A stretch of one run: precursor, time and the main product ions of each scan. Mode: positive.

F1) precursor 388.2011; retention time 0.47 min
72.082 (31), 127.085 (31), 129.102 (72), 130.085 (34), 141.103 (34), 147.112 (35), 169.097 (55), 186.123 (71), 204.134 (100), 214.119 (39)

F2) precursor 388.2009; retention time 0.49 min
86.097 (43), 127.086 (35), 129.102 (76), 130.087 (33), 141.102 (43), 147.113 (46), 169.096 (63), 186.124 (81), 197.093 (36), 204.133 (100)

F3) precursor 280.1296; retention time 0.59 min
84.081 (18), 103.054 (13), 107.048 (5), 110.072 (20), 120.080 (100), 121.086 (5), 129.101 (14), 132.081 (6), 136.076 (10), 156.080 (5)

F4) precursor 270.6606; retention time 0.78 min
76.022 (14), 84.045 (13), 84.082 (17), 86.097 (29), 110.071 (100), 116.016 (17), 129.101 (13), 142.032 (27), 156.077 (62), 162.021 (23)

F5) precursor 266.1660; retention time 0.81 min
70.066 (45), 74.061 (35), 112.088 (73), 115.087 (100), 116.070 (32), 145.097 (36), 158.092 (50), 175.119 (95), 241.128 (60), 259.139 (34)

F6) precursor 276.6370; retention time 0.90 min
84.045 (40), 84.081 (49), 91.055 (19), 102.055 (12), 103.055 (23), 120.080 (100), 129.101 (99), 175.086 (28), 182.060 (15), 200.070 (43)

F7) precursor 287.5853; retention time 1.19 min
84.082 (7), 86.097 (9), 103.056 (10), 110.071 (7), 116.017 (10), 120.080 (100), 121.084 (7), 129.100 (11), 142.032 (16), 162.022 (21)

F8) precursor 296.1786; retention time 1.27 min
84.081 (7), 91.054 (16), 110.070 (10), 119.048 (20), 129.102 (12), 130.085 (15), 136.076 (100), 137.077 (8), 147.112 (18), 244.165 (23)

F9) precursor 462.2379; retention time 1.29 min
84.081 (18), 86.096 (7), 104.053 (36), 129.102 (100), 187.108 (8), 201.116 (8), 212.120 (7), 218.150 (28), 260.139 (7), 462.237 (15)

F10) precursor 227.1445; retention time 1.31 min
70.065 (6), 86.097 (19), 93.044 (4), 110.071 (100), 111.075 (7), 152.070 (8), 156.076 (38), 157.133 (5), 211.119 (12)

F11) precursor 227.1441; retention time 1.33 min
83.061 (6), 86.097 (26), 95.064 (10), 110.072 (100), 116.071 (6), 141.100 (6), 156.075 (34), 211.119 (7)

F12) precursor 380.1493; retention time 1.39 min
104.054 (23), 120.081 (100), 126.055 (23), 129.065 (9), 129.099 (9), 144.065 (78), 147.047 (27), 164.073 (45), 189.084 (21), 219.148 (21)

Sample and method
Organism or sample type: Mus musculus
MS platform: impact
Method: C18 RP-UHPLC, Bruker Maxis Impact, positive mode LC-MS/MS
